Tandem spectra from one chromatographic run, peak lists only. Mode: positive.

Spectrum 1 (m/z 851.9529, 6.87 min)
short at m/z 541.0629.
medium at m/z 242.1145; 270.1459; 351.1047; 362.1031; 366.1215; 368.1318; 379.1302; 394.1118; 538.0608; 539.0588; 540.0587.
tall at m/z 338.1035; 350.1026; 367.1293; 393.1081; 849.9547; 851.9523.

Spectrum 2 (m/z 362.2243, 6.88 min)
short at m/z 228.1757; 249.8507.
medium at m/z 146.0961; 200.1434; 214.1583; 215.1662; 251.8478.
tall at m/z 171.9390; 173.9368; 362.2245.

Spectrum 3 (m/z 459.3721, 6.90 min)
short at m/z 96.0553; 113.0529; 126.0218; 143.9437; 145.9421; 148.0870; 157.9596; 159.9573; 160.0865; 188.9650; 190.9637; 227.1026; 229.1181; 249.8497; 251.8477; 449.3682; 450.0352.
medium at m/z 122.0710; 172.9418; 174.9399; 200.9655; 202.9633.
tall at m/z 112.0506; 171.9390; 173.9369.

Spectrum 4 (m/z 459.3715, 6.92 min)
short at m/z 96.0559; 98.0715; 113.0530; 145.9418; 157.9602; 159.9577; 188.9650; 190.9631; 227.1037; 229.1196; 242.1152; 251.8483.
medium at m/z 122.0714; 143.9440; 148.0867; 172.9424; 174.9401; 200.9651; 202.9635.
tall at m/z 112.0507; 171.9389; 173.9370.

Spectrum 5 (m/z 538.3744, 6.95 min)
short at m/z 251.8480; 521.3655.
medium at m/z 171.9392; 173.9372; 520.3640.
tall at m/z 538.3737.

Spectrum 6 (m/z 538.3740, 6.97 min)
short at m/z 251.8474; 521.3666.
medium at m/z 171.9391; 173.9369; 520.3647.
tall at m/z 538.3739.

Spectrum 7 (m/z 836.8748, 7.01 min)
short at m/z 225.0877; 227.0927; 230.0910; 243.1162; 259.1176; 269.1153; 287.1410; 289.1394; 318.1678; 492.9558; 525.9814; 526.9800; 557.0074.
medium at m/z 213.0882; 215.0923; 242.0912; 246.1167; 258.1168; 275.1429; 286.1411; 306.1665; 522.9832; 524.9800; 834.8764.
tall at m/z 242.1140; 245.1140; 257.1139; 274.1410; 836.8743.

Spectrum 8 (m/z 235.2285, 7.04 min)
short at m/z 233.2138.
tall at m/z 235.2289.

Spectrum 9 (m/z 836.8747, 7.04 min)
short at m/z 224.0785; 526.9752.
medium at m/z 213.0886; 215.0922; 225.0881; 242.0917; 258.1171; 271.0945; 275.1437; 286.1407; 306.1678; 522.9840; 524.9824.
tall at m/z 242.1147; 245.1143; 257.1140; 274.1409; 834.8778; 836.8736.

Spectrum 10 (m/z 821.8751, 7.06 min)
short at m/z 213.0883; 225.0878; 229.1071; 231.1171; 507.9843; 511.9800; 571.0337.
medium at m/z 243.1167; 254.1146; 258.1332; 260.1435; 271.1416; 509.9816; 819.8768.
tall at m/z 230.1143; 242.1143; 259.1408; 821.8748.

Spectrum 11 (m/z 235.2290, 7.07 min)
short at m/z 81.0696; 95.0853; 213.1992; 233.2146.
medium at m/z 206.1896.
tall at m/z 235.2288.

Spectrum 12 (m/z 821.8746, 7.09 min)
short at m/z 200.0924; 213.0885; 229.1071; 231.1171; 507.9835; 510.9838; 511.9810.
medium at m/z 243.1169; 254.1149; 258.1336; 260.1437; 271.1411; 509.9818; 819.8778.
tall at m/z 230.1144; 242.1146; 259.1410; 821.8751.

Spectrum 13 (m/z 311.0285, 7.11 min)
short at m/z 98.0708; 110.0717; 134.0708; 136.0874; 139.0980; 149.0882; 160.0874; 165.0771; 189.1126; 201.1132; 219.1351; 225.0652; 226.0636; 243.1345; 248.1617; 260.1624.
medium at m/z 96.0557; 122.0715; 143.9437; 145.9419; 148.0869; 152.0874; 172.9423; 174.9405; 231.1344; 277.1879; 303.1681; 311.0278.
tall at m/z 171.9389; 173.9370.

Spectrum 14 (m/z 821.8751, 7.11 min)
short at m/z 213.0880; 229.1080; 231.1158; 507.9850; 510.9808; 511.9812.
medium at m/z 243.1172; 254.1146; 258.1332; 260.1435; 271.1414; 509.9818; 819.8771.
tall at m/z 230.1150; 242.1148; 259.1412; 821.8759.

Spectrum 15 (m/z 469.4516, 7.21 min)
short at m/z 112.0508; 122.0710; 126.0223; 174.9402; 190.9637; 200.9667; 251.8478.
medium at m/z 467.4366.
tall at m/z 171.9388; 173.9369; 469.4521.

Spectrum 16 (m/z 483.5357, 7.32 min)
short at m/z 143.9443; 188.9653; 190.9639; 227.1039; 229.1073; 243.0993; 244.1299; 251.8469; 367.0474; 388.2217; 413.0460; 419.2186; 429.0664; 431.0632.
medium at m/z 157.9598; 159.9577; 172.9422; 174.9406; 199.0895; 241.1069; 242.1146; 259.1384; 371.1942.
tall at m/z 171.9389; 173.9370; 200.9656; 202.9636; 258.1336.

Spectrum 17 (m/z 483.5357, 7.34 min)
short at m/z 143.9442; 145.9421; 157.9597; 188.9654; 190.9639; 201.9689; 227.1041; 243.0995; 251.8475; 310.1771; 367.0461; 419.2179; 429.0655.
medium at m/z 159.9572; 172.9426; 174.9402; 199.0897; 229.1077; 241.1070; 242.1151; 258.1337; 259.1392; 371.1934; 431.0633.
tall at m/z 171.9391; 173.9369; 200.9657; 202.9634.

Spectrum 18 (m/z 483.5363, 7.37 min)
short at m/z 112.0503; 143.9444; 145.9424; 159.9575; 174.9408; 188.9662; 190.9635; 227.1038; 229.1070; 243.0987; 244.1314; 251.8467; 310.1786; 367.0454; 388.2191; 429.0657; 431.0629.
medium at m/z 157.9596; 172.9421; 199.0893; 241.1075; 242.1138; 258.1332; 259.1383; 371.1939.
tall at m/z 171.9389; 173.9368; 200.9655; 202.9635.

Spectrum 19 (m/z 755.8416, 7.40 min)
short at m/z 84.0442; 110.0718; 139.0975; 148.0870; 160.0871; 165.0777; 171.9397; 173.9365; 176.0820; 188.0818; 206.1113; 208.1083; 220.1085; 251.8480; 443.9499; 470.9793; 474.9745; 506.0050; 751.8453.
medium at m/z 122.0714; 194.1111; 223.1381; 237.1351; 248.1143; 255.1642; 280.1408; 472.9761; 503.0048; 507.0006.
tall at m/z 193.1084; 205.1086; 222.1349; 254.1611; 505.0033; 753.8452; 755.8434.

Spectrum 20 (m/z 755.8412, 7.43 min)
short at m/z 110.0705; 148.0871; 160.0867; 171.9389; 206.1109; 208.1074; 220.1082; 251.8485; 443.9482; 506.0059.
medium at m/z 122.0710; 194.1109; 223.1378; 237.1348; 248.1139; 255.1642; 280.1414; 472.9765; 503.0040; 507.0006.
tall at m/z 193.1082; 205.1083; 222.1349; 254.1610; 505.0026; 753.8445; 755.8428.

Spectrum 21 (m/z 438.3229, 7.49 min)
short at m/z 122.0713; 148.0864; 151.0793; 200.9643; 202.9626; 251.8477.
medium at m/z 143.9444; 145.9418; 172.9418; 174.9400; 188.9653; 190.9634.
tall at m/z 150.0772; 171.9390; 173.9369; 438.3227.

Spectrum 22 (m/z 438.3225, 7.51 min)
short at m/z 122.0706; 134.0704; 175.0971; 202.9637; 251.8481.
medium at m/z 143.9439; 145.9420; 172.9423; 174.9406; 188.9650; 190.9628.
tall at m/z 150.0772; 171.9389; 173.9371; 438.3225.

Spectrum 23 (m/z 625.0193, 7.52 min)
short at m/z 122.0713; 148.0863; 200.9656; 247.1028; 477.9901; 530.0387; 530.5422; 531.0400; 531.5401; 532.0402; 619.0356; 622.5266.
medium at m/z 173.9368; 241.1024; 540.0083; 623.0336; 625.0229.
tall at m/z 171.9388; 622.0297.

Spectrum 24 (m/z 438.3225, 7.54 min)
short at m/z 122.0711; 148.0875; 151.0789; 251.8487.
medium at m/z 143.9444; 145.9418; 172.9421; 174.9400; 188.9658; 190.9632.
tall at m/z 150.0771; 171.9390; 173.9367; 438.3230.

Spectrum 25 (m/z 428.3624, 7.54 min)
short at m/z 72.0812; 96.0556; 122.0713; 134.0719; 148.0867; 172.9416; 188.9664; 190.9632; 200.9650; 202.9639; 251.8479.
medium at m/z 140.1433; 143.9438; 145.9419; 174.9402; 229.1185.
tall at m/z 171.9388; 173.9367.

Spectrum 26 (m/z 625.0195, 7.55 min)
short at m/z 122.0715; 241.1019; 247.1008; 477.9890; 530.0392; 530.5430; 531.0388; 609.4470.
medium at m/z 148.0863; 171.9389; 173.9369; 540.0061; 608.4423; 623.0331; 625.0231.
tall at m/z 622.0292.

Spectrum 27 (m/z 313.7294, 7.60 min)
medium at m/z 122.0714; 145.9421; 148.0870; 174.9406; 189.1120; 226.0641; 277.1891; 303.1670; 304.7245; 312.0277.
tall at m/z 171.9389; 173.9370; 313.7299.

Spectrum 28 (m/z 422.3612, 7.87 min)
short at m/z 96.0558; 188.9653; 190.9634; 405.3595.
medium at m/z 122.0713; 143.9441; 145.9420; 148.0861; 172.9420; 174.9400; 229.1177.
tall at m/z 171.9386; 173.9368.

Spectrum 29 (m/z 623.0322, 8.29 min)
medium at m/z 122.0707; 413.9781; 415.9731.
tall at m/z 148.0870; 171.9386; 173.9363; 331.9518; 393.9699; 455.9882; 475.9940; 477.9900; 540.0060; 558.0153; 621.0487; 623.0338.

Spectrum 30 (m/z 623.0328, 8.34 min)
medium at m/z 122.0710; 148.0869; 351.9589; 413.9777; 415.9723; 455.9879; 621.0492.
tall at m/z 171.9390; 173.9362; 393.9688; 475.9922; 477.9895; 540.0052; 558.0173; 623.0337.

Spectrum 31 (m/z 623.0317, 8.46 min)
medium at m/z 122.0703; 148.0862; 331.9540; 413.9771; 415.9724.
tall at m/z 171.9383; 173.9364; 393.9714; 455.9875; 475.9932; 477.9894; 540.0056; 558.0148; 623.0318.

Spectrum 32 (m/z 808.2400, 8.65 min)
short at m/z 169.0750; 417.2144; 437.1926.
medium at m/z 120.0886; 281.1382; 375.0132; 377.0099; 392.0385; 394.0379.
tall at m/z 119.0851; 135.0797; 415.2109; 416.2146.

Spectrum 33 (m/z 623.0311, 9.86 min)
medium at m/z 148.0860; 171.9388; 173.9368; 413.9771; 415.9727.
tall at m/z 393.9695; 455.9877; 475.9931; 477.9901; 540.0071; 558.0179; 623.0322.

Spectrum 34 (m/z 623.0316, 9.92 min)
medium at m/z 351.9581; 455.9880.
tall at m/z 148.0858; 171.9385; 173.9358; 184.0722; 393.9701; 413.9764; 475.9917; 477.9901; 540.0049; 558.0175; 623.0323.

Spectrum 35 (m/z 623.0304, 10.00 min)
medium at m/z 171.9384; 184.0722; 331.9521; 351.9581; 413.9769.
tall at m/z 173.9363; 393.9715; 415.9705; 455.9862; 475.9939; 477.9892; 540.0067; 558.0151; 623.0324.

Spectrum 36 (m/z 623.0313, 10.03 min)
medium at m/z 331.9550; 413.9771; 415.9739.
tall at m/z 171.9389; 173.9365; 393.9712; 455.9863; 475.9926; 477.9893; 540.0071; 558.0184; 623.0329.

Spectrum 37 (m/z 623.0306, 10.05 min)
medium at m/z 269.9369; 331.9532; 351.9599; 415.9716; 541.0117.
tall at m/z 171.9380; 173.9368; 393.9716; 413.9764; 455.9877; 475.9940; 477.9892; 540.0067; 558.0183; 623.0324.

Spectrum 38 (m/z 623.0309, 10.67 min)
medium at m/z 331.9541; 351.9601; 415.9719.
tall at m/z 393.9696; 455.9863; 475.9923; 477.9896; 540.0073; 558.0170; 623.0318.

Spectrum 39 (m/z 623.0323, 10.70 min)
medium at m/z 173.9363; 289.9421; 331.9516; 413.9777; 415.9721.
tall at m/z 393.9701; 455.9858; 475.9938; 477.9885; 540.0073; 558.0184; 623.0331.

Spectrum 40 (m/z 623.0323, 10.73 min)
medium at m/z 171.9382; 173.9367; 331.9548; 351.9597; 415.9722.
tall at m/z 393.9703; 413.9759; 455.9867; 475.9929; 477.9897; 540.0060; 558.0170; 623.0333.

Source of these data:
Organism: Agelas (sponge)
Study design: Marine sponges of many genera from several tropical locations were profiled by LC-MS/MS to study bromotyrosine alkaloids and their link to the microbiome. The design is observational, comparing sponge genera, with technical replicate injections per specimen.
Run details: method: C18 reversed phase, positive ESI, Bruker ImpactII Qq-TOF; extract: dichloromethane-methanol (1:1); setting: Solomon Islands; material: frozen sponge tissue
Data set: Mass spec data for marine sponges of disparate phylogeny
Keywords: Marine sponge, Natural products
